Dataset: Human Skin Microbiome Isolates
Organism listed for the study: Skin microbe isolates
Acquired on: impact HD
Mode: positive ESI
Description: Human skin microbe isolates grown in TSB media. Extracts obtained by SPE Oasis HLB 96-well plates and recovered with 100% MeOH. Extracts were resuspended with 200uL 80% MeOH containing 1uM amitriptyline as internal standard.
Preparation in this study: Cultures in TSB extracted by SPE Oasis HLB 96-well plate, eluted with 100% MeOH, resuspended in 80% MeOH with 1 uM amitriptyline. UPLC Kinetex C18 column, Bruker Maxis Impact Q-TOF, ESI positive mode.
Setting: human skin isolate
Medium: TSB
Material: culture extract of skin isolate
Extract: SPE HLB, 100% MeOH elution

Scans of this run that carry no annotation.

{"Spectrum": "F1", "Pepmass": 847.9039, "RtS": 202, "mz": [115.0596, 181.0787, 209.0742, 226.1019, 244.1151, 323.1621, 341.1729, 342.1743, 434.1978, 524.7594, 526.2308, 526.7338, 590.2799, 631.2993, 663.8179, 664.3196, 664.8183, 677.8135, 678.3152, 678.8146, 783.8706, 784.3766, 784.8757, 825.9007, 839.3905, 839.8943, 840.3932, 847.9042], "intensity": [3, 5, 5, 7, 5, 3, 18, 3, 7, 3, 5, 3, 3, 3, 11, 8, 4, 7, 8, 3, 4, 4, 3, 3, 6, 5, 3, 100]}

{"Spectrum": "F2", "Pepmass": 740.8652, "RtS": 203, "mz": [70.0323, 166.0649, 167.0615, 183.1288, 185.0730, 209.0748, 217.1165, 226.1389, 233.0802, 245.1141, 261.0760, 263.1255, 264.1288, 266.1006, 326.1624, 351.1931, 352.1979, 379.1899, 380.1919, 450.2668, 478.2603, 479.2662, 489.2632, 610.8209, 611.3222, 633.3394, 714.3859, 715.3841], "intensity": [9, 11, 5, 11, 9, 5, 26, 21, 15, 13, 10, 100, 18, 15, 5, 55, 16, 29, 9, 10, 25, 5, 6, 6, 7, 7, 13, 6]}

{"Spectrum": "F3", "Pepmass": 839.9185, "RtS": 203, "mz": [115.0598, 120.0535, 181.0782, 183.1308, 198.1059, 209.0737, 226.1027, 244.1146, 245.1167, 263.1249, 264.1303, 306.1346, 323.1613, 341.1723, 342.1744, 406.2021, 415.1927, 434.1967, 436.2494, 488.2446, 531.2583, 616.3420, 644.3390, 645.3427, 673.3431, 817.9230, 818.9212, 839.9173], "intensity": [10, 7, 10, 8, 7, 12, 29, 32, 8, 39, 9, 7, 11, 100, 20, 9, 7, 29, 10, 7, 11, 8, 12, 6, 8, 9, 8, 18]}

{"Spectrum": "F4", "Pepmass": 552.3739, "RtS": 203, "mz": [70.0322, 86.0660, 98.0311, 126.0297, 155.1321, 183.1296, 184.1331, 211.1267, 212.1301, 229.1386, 230.1418, 231.1446, 244.1139, 255.1548, 278.2099, 306.2064, 308.1861, 324.2175, 325.2216, 342.2285, 421.2743, 439.2867, 552.3730], "intensity": [13, 7, 1, 3, 1, 41, 6, 50, 7, 100, 14, 1, 1, 1, 1, 4, 1, 8, 2, 5, 2, 3, 7]}

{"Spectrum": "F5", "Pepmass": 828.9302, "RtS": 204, "mz": [115.0599, 120.0547, 147.0543, 183.1290, 198.1059, 209.0752, 226.1026, 244.1142, 245.1160, 323.1611, 341.1726, 342.1755, 377.2112, 395.2225, 406.2010, 434.1979, 435.2022, 436.2515, 488.2470, 526.2665, 527.2714, 531.2539, 616.3464, 644.3401, 645.3425, 646.3469, 673.3392, 674.3431], "intensity": [6, 3, 3, 4, 3, 6, 18, 27, 5, 7, 100, 19, 3, 7, 7, 22, 5, 7, 5, 10, 4, 8, 6, 10, 9, 4, 23, 10]}

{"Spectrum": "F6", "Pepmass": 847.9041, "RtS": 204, "mz": [115.0606, 181.0776, 209.0743, 226.1025, 244.1122, 341.1725, 342.1767, 406.2012, 434.1967, 526.2318, 526.7305, 590.2766, 590.7795, 631.2969, 663.8170, 664.3159, 664.8218, 677.8143, 678.3160, 678.8167, 783.8776, 784.3722, 784.8772, 825.8932, 839.3939, 839.8887, 840.3906, 847.9025], "intensity": [4, 4, 6, 9, 5, 18, 3, 4, 6, 6, 3, 3, 4, 4, 12, 9, 4, 8, 6, 3, 5, 5, 3, 4, 5, 5, 4, 100]}

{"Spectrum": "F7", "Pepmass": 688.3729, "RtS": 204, "mz": [70.0322, 86.0656, 116.0439, 127.0599, 129.0772, 136.0515, 155.0575, 169.1131, 170.1157, 183.1296, 197.1106, 199.0895, 211.1243, 217.1167, 226.1015, 227.0876, 229.1385, 263.1266, 338.1243, 339.1255, 409.2002, 437.1983, 438.1978, 550.2851, 568.3260, 607.3104, 622.0244, 686.8135], "intensity": [24, 20, 30, 13, 15, 21, 32, 100, 12, 11, 39, 14, 12, 16, 17, 15, 34, 24, 72, 18, 69, 83, 15, 18, 14, 12, 12, 13]}

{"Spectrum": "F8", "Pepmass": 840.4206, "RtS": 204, "mz": [115.0603, 147.0528, 183.1304, 198.1046, 209.0741, 226.1037, 244.1157, 263.1263, 323.1617, 341.1726, 342.1749, 360.1836, 406.2032, 434.1965, 435.2021, 436.2502, 456.1772, 488.2478, 518.2487, 531.2533, 616.3420, 644.0132, 644.3408, 645.3398, 673.3452, 837.4946, 838.4925, 840.4133], "intensity": [8, 6, 6, 7, 14, 31, 32, 16, 10, 100, 22, 7, 14, 21, 6, 8, 6, 6, 7, 16, 5, 6, 8, 6, 6, 6, 6, 6]}

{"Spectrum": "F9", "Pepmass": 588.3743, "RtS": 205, "mz": [70.0321, 86.0658, 120.0547, 121.0576, 183.1295, 184.1325, 199.1622, 211.1268, 212.1302, 217.1165, 218.1194, 227.1591, 231.1549, 245.1133, 246.1169, 263.1247, 324.2183, 325.2199, 340.1927, 358.2034, 359.2069, 441.3007, 442.3055, 443.2965, 444.2998, 471.2923, 472.2961, 588.3741], "intensity": [13, 21, 27, 3, 55, 7, 11, 60, 7, 66, 10, 9, 19, 100, 16, 3, 19, 3, 5, 42, 10, 14, 3, 12, 3, 17, 4, 18]}

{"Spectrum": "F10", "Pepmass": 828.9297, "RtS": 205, "mz": [115.0601, 147.0529, 183.1302, 198.1059, 209.0750, 226.1020, 227.1040, 244.1141, 245.1154, 323.1608, 341.1722, 342.1754, 395.2226, 406.2016, 408.2536, 434.1973, 435.2015, 436.2503, 488.2460, 526.2670, 527.2683, 531.2535, 616.3447, 644.3393, 645.3436, 646.3474, 673.3384, 674.3420], "intensity": [4, 3, 3, 4, 4, 16, 3, 24, 5, 6, 100, 18, 7, 6, 3, 20, 5, 7, 5, 10, 4, 8, 6, 10, 9, 3, 21, 9]}

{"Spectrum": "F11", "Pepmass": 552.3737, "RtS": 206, "mz": [70.0320, 86.0657, 98.0323, 115.0600, 120.0550, 126.0294, 147.0529, 181.0774, 183.1294, 184.1326, 209.0743, 211.1266, 212.1303, 226.1026, 227.0903, 229.1382, 230.1418, 244.1134, 278.1364, 306.2069, 323.1624, 324.2158, 325.2214, 341.1728, 342.2282, 377.2087, 439.2903, 552.3746], "intensity": [12, 6, 3, 3, 4, 3, 3, 9, 41, 6, 6, 58, 8, 7, 2, 100, 11, 9, 2, 4, 3, 7, 3, 9, 3, 3, 3, 9]}

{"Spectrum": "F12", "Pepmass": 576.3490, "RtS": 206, "mz": [70.0324, 86.0656, 115.0592, 118.0587, 120.0547, 127.0614, 155.0589, 183.1289, 211.1273, 231.1545, 232.1564, 263.1257, 331.1829, 342.1917, 342.6946, 356.1921, 356.6951, 390.7229, 391.2220, 404.7203, 405.2207, 405.7237, 410.2452, 447.2656, 447.7684, 461.2632, 461.7680, 574.3550], "intensity": [18, 45, 8, 8, 8, 9, 13, 27, 24, 59, 10, 9, 14, 17, 14, 17, 9, 54, 20, 100, 59, 12, 13, 26, 16, 24, 16, 12]}

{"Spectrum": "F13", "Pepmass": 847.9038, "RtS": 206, "mz": [115.0597, 181.0774, 209.0750, 226.1026, 244.1129, 323.1608, 341.1725, 406.2007, 434.1965, 524.7573, 526.2323, 590.2800, 604.2800, 604.7776, 631.7990, 663.8132, 664.3165, 664.8161, 677.8112, 678.3152, 678.8167, 783.8715, 784.3724, 825.8981, 839.3956, 839.8886, 840.3879, 847.9030], "intensity": [4, 5, 6, 7, 3, 4, 11, 3, 5, 3, 4, 3, 3, 3, 3, 10, 8, 5, 5, 7, 4, 4, 3, 3, 5, 6, 3, 100]}

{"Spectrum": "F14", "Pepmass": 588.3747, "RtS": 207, "mz": [70.0320, 86.0658, 120.0544, 121.0584, 183.1295, 184.1328, 199.1620, 211.1268, 212.1295, 217.1166, 218.1199, 227.1590, 231.1548, 245.1135, 246.1165, 263.1246, 324.2168, 325.2208, 340.1933, 358.2039, 359.2076, 441.3016, 442.3044, 443.2977, 444.2979, 471.2918, 472.2927, 588.3745], "intensity": [18, 27, 29, 4, 66, 8, 14, 66, 8, 74, 10, 8, 21, 100, 16, 20, 20, 4, 4, 50, 10, 13, 4, 15, 4, 20, 5, 19]}

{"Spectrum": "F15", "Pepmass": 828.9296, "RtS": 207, "mz": [115.0597, 198.1051, 209.0743, 226.1025, 227.1051, 244.1144, 245.1169, 323.1605, 341.1726, 342.1757, 377.2114, 395.2205, 406.2027, 408.2528, 434.1986, 435.2017, 436.2490, 488.2469, 526.2667, 527.2700, 531.2548, 616.3462, 644.3398, 645.3439, 646.3477, 673.3388, 674.3417, 675.3392], "intensity": [6, 3, 6, 17, 3, 27, 4, 7, 100, 19, 3, 6, 6, 3, 20, 5, 6, 6, 11, 3, 8, 7, 9, 8, 3, 21, 10, 3]}

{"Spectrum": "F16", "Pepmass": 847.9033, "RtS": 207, "mz": [115.0604, 181.0766, 209.0744, 226.1022, 263.1245, 323.1617, 341.1712, 406.2001, 434.1981, 524.7560, 526.2302, 526.7334, 590.2809, 604.2779, 631.2935, 663.8153, 664.3154, 664.8209, 677.8104, 678.3136, 783.8739, 784.3752, 825.8918, 826.3953, 839.3917, 839.8906, 840.3949, 847.9033], "intensity": [4, 4, 6, 6, 3, 3, 12, 3, 7, 4, 5, 3, 4, 3, 3, 11, 8, 4, 6, 5, 4, 5, 3, 4, 6, 5, 3, 100]}

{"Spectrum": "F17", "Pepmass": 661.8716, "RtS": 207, "mz": [70.0322, 86.0659, 101.0424, 120.0554, 148.0373, 169.1127, 183.1309, 197.1101, 209.0733, 242.1353, 245.0980, 246.1021, 263.1270, 296.1846, 298.1649, 342.1739, 355.1501, 360.1820, 361.1884, 397.2378, 398.2374, 455.2597, 472.2856, 496.3089, 497.3092, 555.3297, 583.3212, 584.3209], "intensity": [7, 6, 4, 4, 4, 5, 5, 5, 4, 5, 100, 11, 7, 4, 11, 12, 5, 10, 4, 17, 4, 11, 4, 17, 7, 4, 16, 6]}

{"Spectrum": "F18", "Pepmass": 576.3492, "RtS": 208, "mz": [70.0306, 86.0652, 110.0447, 115.0613, 120.0547, 127.0630, 129.0758, 150.9845, 155.0600, 183.1297, 211.1260, 226.1043, 231.1545, 342.1917, 356.1968, 356.6964, 390.7224, 391.2227, 404.7202, 405.2204, 405.7196, 410.2435, 447.2650, 447.7695, 461.2651, 499.7425, 500.2377, 502.7392], "intensity": [19, 49, 15, 15, 33, 15, 12, 17, 42, 38, 25, 12, 59, 13, 14, 13, 50, 18, 100, 50, 15, 23, 26, 12, 21, 44, 23, 28]}

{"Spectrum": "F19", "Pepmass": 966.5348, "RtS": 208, "mz": [169.1124, 195.0946, 197.1102, 263.1253, 264.1285, 268.1896, 296.1853, 310.1287, 360.1831, 361.1861, 362.1883, 381.2052, 382.2086, 409.2014, 410.2050, 459.2545, 460.2573, 480.2775, 481.2803, 508.2736, 509.2766, 607.3439, 608.3476], "intensity": [3, 1, 2, 14, 3, 1, 1, 2, 100, 23, 3, 5, 1, 15, 3, 3, 1, 5, 1, 19, 6, 8, 3]}

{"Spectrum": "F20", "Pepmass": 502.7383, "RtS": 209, "mz": [70.0323, 120.0546, 121.0584, 287.1270, 323.1579, 349.6542, 358.6588, 359.1616, 371.6678, 380.6715, 381.1774, 384.1821, 396.6946, 397.1944, 406.1993, 407.1887, 407.6898, 408.1885, 420.1969, 420.6988, 429.2014, 429.7030, 430.2024, 474.2000, 480.7244, 481.2244, 493.7329, 502.7386], "intensity": [9, 67, 7, 13, 14, 8, 19, 7, 11, 17, 6, 10, 17, 10, 7, 59, 29, 7, 20, 10, 95, 46, 10, 9, 23, 13, 7, 100]}

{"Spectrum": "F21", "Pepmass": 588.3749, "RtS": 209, "mz": [70.0326, 86.0661, 120.0548, 183.1298, 184.1327, 199.1617, 211.1266, 212.1281, 217.1168, 218.1182, 227.1568, 231.1545, 245.1138, 246.1177, 263.1255, 264.1293, 306.2064, 324.2166, 325.2198, 358.2050, 359.2076, 376.2156, 441.3017, 471.2942, 473.2800, 558.0129, 586.3566, 588.3699], "intensity": [14, 13, 14, 61, 7, 3, 71, 5, 19, 4, 3, 6, 27, 4, 100, 16, 6, 14, 3, 12, 3, 6, 3, 4, 3, 7, 9, 6]}

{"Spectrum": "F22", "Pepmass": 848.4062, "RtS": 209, "mz": [115.0596, 120.0569, 155.0605, 183.1317, 189.0679, 209.0736, 226.1022, 244.1121, 263.1234, 323.1624, 341.1731, 360.1850, 361.1854, 434.2004, 502.7402, 503.2368, 525.2574, 526.2288, 590.2814, 631.3018, 663.8161, 664.3137, 677.8157, 678.3213, 678.8171, 784.3715, 839.3972, 848.4064], "intensity": [9, 6, 7, 6, 7, 10, 9, 8, 13, 5, 14, 18, 5, 12, 10, 9, 6, 7, 5, 10, 17, 11, 8, 7, 5, 6, 7, 100]}

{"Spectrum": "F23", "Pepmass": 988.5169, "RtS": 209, "mz": [169.1132, 189.0677, 197.1103, 263.1254, 360.1830, 361.1857, 362.1884, 365.2131, 381.2052, 409.2029, 410.2057, 459.2534, 480.2792, 481.2397, 508.2740, 509.2776, 607.3430, 608.3465, 841.4442, 842.4446, 944.4844, 945.4946, 960.4551, 961.4576, 962.4590, 963.4614, 986.5353, 988.5170], "intensity": [1, 1, 1, 5, 33, 8, 2, 1, 1, 3, 1, 1, 1, 1, 4, 2, 2, 1, 2, 1, 2, 1, 10, 5, 2, 1, 1, 100]}

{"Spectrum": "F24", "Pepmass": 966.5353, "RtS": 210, "mz": [169.1124, 195.0945, 197.1104, 263.1252, 264.1289, 268.1889, 296.1853, 310.1291, 360.1833, 361.1863, 362.1893, 381.2060, 382.2092, 409.2021, 410.2045, 459.2548, 460.2584, 480.2780, 481.2803, 508.2740, 509.2766, 510.2792, 607.3443, 608.3465], "intensity": [3, 1, 2, 17, 2, 1, 2, 3, 100, 24, 3, 6, 1, 17, 4, 4, 1, 5, 1, 21, 6, 1, 8, 3]}

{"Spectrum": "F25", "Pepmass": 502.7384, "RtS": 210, "mz": [70.0323, 120.0545, 121.0577, 287.1277, 323.1573, 349.6551, 358.6603, 359.1612, 371.6678, 380.6740, 381.1757, 384.1855, 396.6949, 397.1965, 407.1886, 407.6890, 408.1901, 420.1488, 420.1953, 420.6975, 429.2016, 429.7037, 430.2034, 474.1985, 480.7248, 481.2229, 493.7336, 502.7379], "intensity": [9, 82, 8, 14, 11, 14, 27, 8, 18, 22, 9, 10, 20, 13, 63, 30, 9, 7, 23, 15, 96, 47, 13, 14, 25, 11, 11, 100]}

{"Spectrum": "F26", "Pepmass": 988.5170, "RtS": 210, "mz": [120.0539, 189.0676, 263.1257, 264.1269, 360.1830, 361.1872, 362.1906, 381.2072, 409.2009, 410.2046, 459.2549, 480.2777, 481.2405, 508.2738, 509.2758, 601.3315, 607.3436, 608.3447, 629.3311, 841.4461, 842.4459, 944.4833, 945.4930, 960.4550, 961.4566, 962.4612, 986.5302, 988.5164], "intensity": [1, 1, 4, 1, 28, 9, 2, 1, 4, 1, 1, 1, 1, 4, 1, 1, 1, 1, 1, 2, 1, 2, 1, 9, 5, 2, 1, 100]}

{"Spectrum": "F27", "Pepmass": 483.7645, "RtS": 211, "mz": [70.0324, 120.0546, 140.0465, 169.1121, 170.1161, 185.0725, 195.0943, 197.1099, 263.1250, 264.1286, 292.1166, 294.1692, 296.1848, 297.1913, 310.1281, 360.1823, 361.1846, 365.2471, 367.2615, 381.2043, 393.2423, 394.2452, 395.2577, 396.2605, 409.2000, 410.2047, 464.3161, 480.2819], "intensity": [27, 9, 20, 71, 7, 17, 9, 54, 100, 20, 13, 12, 61, 9, 24, 84, 13, 7, 15, 25, 13, 7, 64, 12, 40, 8, 7, 7]}

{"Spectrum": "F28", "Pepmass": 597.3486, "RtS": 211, "mz": [70.0328, 86.0654, 101.0428, 116.0438, 120.0540, 169.1106, 195.0950, 197.1100, 199.0881, 226.1023, 227.0867, 242.1321, 263.1259, 296.1865, 297.1769, 298.1652, 342.1740, 345.7100, 369.2446, 397.2360, 398.2375, 427.2640, 455.2596, 496.3086, 497.3103, 502.7382, 583.3216, 593.3692], "intensity": [29, 29, 30, 97, 37, 25, 16, 24, 18, 44, 59, 24, 20, 23, 40, 69, 53, 17, 26, 95, 20, 18, 40, 100, 28, 16, 39, 24]}

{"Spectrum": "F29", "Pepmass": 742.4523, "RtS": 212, "mz": [70.0325, 120.0545, 127.0615, 155.0591, 183.1296, 184.1329, 211.1268, 212.1294, 217.1161, 231.1543, 245.1133, 263.1256, 284.1267, 302.1386, 324.2180, 325.2194, 370.2043, 371.1997, 399.1963, 441.3016, 442.3045, 484.2878, 512.2834, 513.2870, 597.3741, 625.3699, 626.3726, 742.4528], "intensity": [9, 8, 20, 46, 71, 9, 100, 10, 12, 29, 15, 9, 23, 21, 37, 8, 10, 13, 24, 68, 22, 18, 28, 8, 13, 23, 9, 28]}

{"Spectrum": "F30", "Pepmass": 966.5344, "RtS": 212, "mz": [126.0277, 169.1119, 195.0941, 197.1096, 263.1255, 264.1280, 268.1849, 296.1842, 310.1289, 360.1830, 361.1860, 362.1873, 381.2059, 382.2099, 409.2018, 410.2043, 459.2562, 480.2768, 481.2796, 508.2732, 509.2762, 607.3441, 608.3484], "intensity": [1, 4, 1, 3, 15, 2, 1, 1, 2, 100, 25, 3, 5, 1, 16, 3, 4, 5, 2, 19, 6, 7, 3]}

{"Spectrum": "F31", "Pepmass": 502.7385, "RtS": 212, "mz": [70.0320, 120.0546, 167.0606, 183.1302, 188.0528, 263.1262, 266.1001, 287.1270, 302.1389, 303.1386, 323.1573, 351.1932, 358.6605, 360.1826, 371.6692, 379.1892, 380.6738, 396.6948, 407.1886, 407.6892, 420.1983, 420.7020, 429.2024, 429.7014, 474.1952, 480.7236, 498.7216, 502.7375], "intensity": [30, 88, 61, 27, 16, 16, 44, 17, 62, 18, 16, 62, 15, 14, 15, 23, 14, 14, 53, 23, 39, 19, 100, 45, 15, 16, 13, 94]}

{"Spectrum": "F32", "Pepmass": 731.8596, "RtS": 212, "mz": [70.0324, 120.0546, 129.0769, 130.9771, 148.9888, 166.0648, 209.0729, 217.1158, 226.1387, 227.1432, 245.1122, 263.1255, 264.1289, 265.1301, 326.1628, 340.1228, 377.0094, 389.2103, 392.1721, 459.2006, 487.1978, 585.3401, 588.3029, 622.0307, 644.0106, 714.3837, 715.3845, 729.3951], "intensity": [7, 5, 3, 7, 4, 8, 7, 17, 21, 3, 5, 100, 16, 3, 5, 8, 7, 3, 3, 5, 4, 4, 3, 16, 9, 14, 7, 4]}

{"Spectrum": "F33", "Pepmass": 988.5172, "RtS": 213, "mz": [70.0321, 120.0547, 147.0491, 167.0939, 171.0594, 183.0908, 183.1283, 189.0677, 244.1164, 263.1211, 302.1573, 318.1292, 360.1823, 361.1838, 413.2089, 489.2430, 508.2730, 522.7395, 523.2419, 526.2626, 531.2476, 601.3405, 769.8011, 841.4366, 842.4444, 944.4808, 945.4954, 988.5148], "intensity": [3, 3, 2, 2, 2, 2, 2, 10, 4, 6, 3, 2, 10, 3, 2, 2, 2, 3, 2, 2, 2, 3, 2, 2, 2, 3, 2, 100]}

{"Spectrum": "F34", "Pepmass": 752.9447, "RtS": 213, "mz": [70.0325, 126.0296, 167.0963, 169.1132, 183.1290, 189.0682, 195.0932, 197.1095, 211.1273, 229.1380, 263.1255, 264.1288, 296.1874, 308.1849, 360.1830, 361.1872, 362.1893, 409.2415, 459.2546, 537.2996, 620.3422, 638.3510, 639.3563, 650.3885, 733.4238, 750.8301, 751.3385, 751.4374], "intensity": [3, 2, 1, 3, 1, 2, 3, 2, 3, 2, 34, 7, 2, 3, 100, 23, 4, 2, 3, 2, 2, 4, 2, 2, 2, 2, 2, 5]}

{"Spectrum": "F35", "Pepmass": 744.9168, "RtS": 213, "mz": [70.0323, 155.0591, 169.1121, 183.1295, 189.0674, 197.1092, 211.1265, 229.1382, 230.1409, 231.1550, 263.1264, 302.1399, 324.2175, 338.1268, 399.1963, 409.2012, 410.2032, 437.1968, 438.1994, 441.3013, 442.3047, 512.2851, 550.2850, 624.8762, 625.3716, 626.3757, 686.4016, 742.4517], "intensity": [13, 13, 65, 21, 32, 15, 29, 100, 12, 10, 11, 9, 17, 40, 11, 43, 13, 62, 16, 37, 13, 11, 12, 9, 23, 11, 11, 24]}

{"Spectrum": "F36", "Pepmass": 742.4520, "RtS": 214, "mz": [70.0326, 86.0663, 155.0596, 169.1127, 170.1152, 183.1294, 189.0677, 197.1103, 211.1268, 229.1388, 230.1421, 231.1544, 324.2181, 338.1250, 339.1285, 399.1935, 409.2019, 410.2049, 437.1961, 438.1997, 441.3023, 442.3063, 512.2828, 550.2834, 625.3744, 686.4006, 739.3705, 739.8716], "intensity": [21, 11, 22, 100, 10, 29, 30, 22, 27, 85, 11, 10, 14, 45, 10, 10, 37, 10, 45, 10, 21, 9, 9, 9, 11, 8, 18, 10]}

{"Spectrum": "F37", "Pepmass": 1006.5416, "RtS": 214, "mz": [183.1301, 189.0666, 263.1263, 266.0995, 302.1383, 303.1403, 327.1929, 351.1953, 352.1954, 360.1826, 379.1902, 380.1939, 382.1321, 416.1881, 417.1837, 450.2654, 451.2696, 478.2624, 479.2660, 480.2673, 529.2733, 591.3502, 592.3503, 660.3761, 705.3959, 706.3951, 960.4634, 989.5140], "intensity": [8, 5, 5, 13, 55, 11, 7, 62, 13, 15, 51, 15, 7, 29, 6, 30, 12, 100, 29, 6, 8, 24, 7, 5, 17, 7, 5, 6]}

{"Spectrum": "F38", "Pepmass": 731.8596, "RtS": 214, "mz": [70.0319, 130.9769, 148.9894, 169.1126, 197.1086, 245.0981, 263.1253, 296.1828, 310.1287, 377.0083, 381.2063, 409.2010, 410.2062, 480.2778, 508.2744, 509.2759, 600.3110, 600.8122, 607.3407, 614.3040, 614.8042, 622.0294, 623.3140, 630.3234, 644.0106, 671.8393, 714.3804, 727.8552], "intensity": [18, 37, 28, 40, 17, 50, 100, 19, 26, 42, 44, 81, 21, 17, 47, 18, 35, 18, 17, 26, 16, 87, 17, 35, 53, 18, 18, 20]}

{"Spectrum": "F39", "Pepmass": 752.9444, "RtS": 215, "mz": [70.0322, 126.0292, 167.0960, 169.1124, 183.1296, 195.0935, 197.1102, 211.1263, 263.1254, 264.1286, 296.1853, 308.1855, 360.1830, 361.1860, 362.1882, 391.2295, 409.2382, 459.2560, 523.8116, 524.3166, 537.3021, 620.3402, 638.3516, 639.3549, 650.3898, 733.4260, 751.4367], "intensity": [2, 2, 1, 1, 2, 2, 2, 3, 35, 6, 2, 2, 100, 23, 3, 1, 2, 3, 1, 1, 2, 2, 4, 1, 2, 2, 5]}

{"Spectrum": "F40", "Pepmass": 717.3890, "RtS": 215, "mz": [70.0323, 120.0550, 169.1124, 189.0682, 197.1103, 245.0985, 246.1021, 268.1898, 292.1191, 296.1848, 310.1282, 342.1697, 381.2062, 382.2077, 409.2013, 410.2057, 455.2608, 456.2627, 472.2877, 480.2780, 508.2728, 509.2766, 555.3276, 583.3220, 584.3242, 607.3427, 608.3448, 682.3892], "intensity": [5, 5, 20, 7, 5, 100, 13, 5, 6, 6, 17, 11, 27, 5, 60, 11, 17, 5, 8, 14, 45, 12, 6, 50, 18, 13, 5, 6]}

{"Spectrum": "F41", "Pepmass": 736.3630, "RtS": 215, "mz": [130.9755, 148.9888, 169.1131, 263.1267, 310.1301, 377.0087, 381.2061, 409.2010, 508.2711, 536.2790, 536.7811, 600.3124, 600.8077, 602.0211, 614.3069, 614.8100, 622.0284, 623.3118, 630.3199, 630.8215, 631.3263, 644.0101, 645.0135, 671.8378, 672.3409, 714.3575, 727.8561, 736.3616], "intensity": [8, 6, 5, 4, 4, 13, 6, 11, 7, 5, 4, 8, 4, 4, 8, 6, 21, 3, 8, 5, 4, 16, 4, 8, 5, 4, 4, 100]}

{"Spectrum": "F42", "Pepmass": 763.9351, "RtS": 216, "mz": [70.0320, 86.0660, 98.0314, 126.0299, 183.1294, 184.1333, 195.0933, 197.1096, 211.1272, 212.1283, 213.1064, 263.1254, 264.1303, 308.1877, 360.1834, 361.1859, 362.1883, 382.1647, 459.2542, 527.7961, 584.3370, 658.8670, 659.3649, 707.3929, 707.8939, 708.3965, 708.8985, 763.9338], "intensity": [6, 5, 4, 5, 21, 3, 3, 2, 25, 2, 5, 29, 4, 6, 100, 25, 3, 5, 3, 3, 2, 3, 3, 45, 43, 21, 5, 18]}

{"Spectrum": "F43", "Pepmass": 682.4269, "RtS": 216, "mz": [70.0324, 86.0659, 155.0603, 169.1105, 183.1301, 185.1450, 197.1083, 211.1268, 213.1437, 229.1390, 231.1544, 245.1144, 263.1266, 324.2210, 340.1549, 360.1826, 361.1891, 404.7186, 441.3038, 454.2494, 461.2691, 462.2706, 510.7972, 511.3035, 517.8102, 567.3417, 567.8466, 568.3509], "intensity": [26, 58, 21, 21, 45, 62, 44, 61, 26, 44, 100, 24, 50, 22, 16, 78, 19, 30, 42, 15, 20, 18, 55, 38, 15, 33, 18, 16]}

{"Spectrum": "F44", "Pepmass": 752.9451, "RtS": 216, "mz": [70.0324, 126.0298, 167.0970, 169.1132, 183.1297, 195.0936, 197.1101, 211.1264, 263.1252, 264.1284, 296.1870, 308.1858, 360.1832, 361.1860, 362.1898, 391.2276, 409.2375, 459.2552, 523.8134, 537.3011, 620.3404, 638.3509, 639.3553, 650.3832, 733.4294, 751.4371], "intensity": [3, 2, 1, 2, 2, 3, 3, 3, 38, 7, 1, 3, 100, 25, 3, 1, 2, 3, 1, 2, 2, 4, 2, 2, 2, 5]}

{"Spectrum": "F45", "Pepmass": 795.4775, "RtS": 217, "mz": [86.0661, 169.1125, 171.0421, 183.1288, 197.1100, 199.0895, 209.0746, 211.1260, 227.0868, 231.1539, 280.1529, 308.1504, 324.2165, 326.1600, 393.2417, 421.2380, 439.2496, 441.3008, 442.3043, 478.2618, 496.2725, 566.8185, 614.8448, 680.3931, 680.8929, 736.9364, 737.4388, 795.4757], "intensity": [47, 23, 23, 49, 28, 41, 30, 72, 40, 100, 71, 37, 37, 57, 50, 35, 49, 56, 25, 50, 37, 27, 23, 37, 35, 22, 24, 75]}

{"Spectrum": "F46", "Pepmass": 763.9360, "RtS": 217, "mz": [70.0322, 86.0659, 126.0301, 169.1139, 183.1300, 184.1328, 189.0694, 195.0953, 211.1263, 263.1250, 264.1281, 308.1864, 360.1828, 361.1871, 362.1851, 382.1658, 421.2751, 459.2535, 527.7936, 584.3363, 622.0312, 658.8602, 659.3688, 707.3932, 707.8933, 708.3962, 708.8947, 763.9319], "intensity": [8, 5, 4, 3, 26, 4, 3, 4, 22, 31, 5, 5, 100, 21, 3, 8, 3, 4, 3, 3, 5, 4, 4, 47, 43, 19, 7, 19]}

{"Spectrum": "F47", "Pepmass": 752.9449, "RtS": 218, "mz": [70.0324, 126.0293, 166.0649, 169.1120, 183.1286, 189.0675, 195.0948, 197.1094, 211.1275, 263.1255, 264.1283, 265.1304, 296.1849, 308.1879, 360.1831, 361.1867, 362.1909, 391.2264, 409.2381, 459.2531, 524.3134, 537.3006, 620.3405, 638.3493, 639.3516, 650.3894, 733.4224, 751.4376], "intensity": [4, 3, 1, 2, 2, 1, 3, 2, 3, 41, 6, 1, 2, 2, 100, 24, 3, 1, 2, 2, 1, 2, 2, 4, 1, 2, 1, 5]}

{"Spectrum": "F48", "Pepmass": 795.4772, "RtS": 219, "mz": [70.0322, 86.0656, 169.1147, 171.0433, 183.1302, 189.0671, 197.1128, 199.0885, 209.0751, 211.1260, 227.0858, 231.1544, 280.1514, 308.1488, 324.2203, 326.1618, 393.2433, 421.2387, 439.2489, 441.3009, 478.2683, 496.2729, 566.3145, 614.8461, 680.3931, 680.8994, 737.4384, 795.4786], "intensity": [20, 44, 18, 39, 36, 19, 17, 25, 31, 38, 25, 100, 50, 18, 27, 37, 39, 32, 28, 53, 25, 24, 18, 16, 24, 21, 18, 43]}

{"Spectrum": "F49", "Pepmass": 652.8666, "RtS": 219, "mz": [70.0323, 116.0444, 120.0549, 169.1125, 197.1097, 226.1033, 227.0857, 245.1080, 268.1876, 292.1158, 296.1832, 310.1294, 342.1713, 381.2053, 382.2088, 409.2007, 410.2036, 427.2645, 455.2612, 456.2625, 472.2920, 480.2772, 508.2725, 509.2761, 555.3329, 583.3228, 584.3243, 607.3427], "intensity": [14, 39, 15, 58, 21, 21, 29, 18, 15, 16, 18, 38, 52, 55, 12, 100, 23, 20, 46, 16, 13, 26, 69, 21, 11, 67, 21, 19]}

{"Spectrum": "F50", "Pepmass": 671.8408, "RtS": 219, "mz": [70.0324, 183.1290, 211.1266, 479.7361, 480.2364, 493.7387, 514.7703, 517.2715, 517.7784, 536.2771, 536.7799, 550.2773, 558.7901, 559.2869, 559.7830, 565.7992, 600.3082, 600.8093, 601.3125, 601.7993, 614.3087, 614.8047, 615.3029, 623.3132, 623.8144, 624.3169, 663.8334, 671.8398], "intensity": [7, 15, 10, 12, 6, 8, 6, 10, 7, 25, 11, 6, 12, 10, 10, 7, 21, 23, 17, 8, 16, 22, 16, 87, 66, 21, 5, 100]}

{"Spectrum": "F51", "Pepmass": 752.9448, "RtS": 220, "mz": [70.0329, 126.0292, 169.1116, 183.1293, 189.0663, 195.0937, 197.1084, 211.1267, 263.1255, 264.1282, 296.1817, 308.1860, 360.1826, 361.1867, 362.1885, 395.2571, 409.2378, 424.7422, 425.2390, 459.2528, 474.2740, 537.3016, 620.3463, 638.3502, 639.3567, 650.3869, 733.4269, 751.4378], "intensity": [3, 2, 1, 3, 2, 3, 2, 2, 33, 6, 2, 2, 100, 22, 3, 1, 3, 1, 1, 3, 1, 2, 1, 4, 2, 2, 2, 6]}
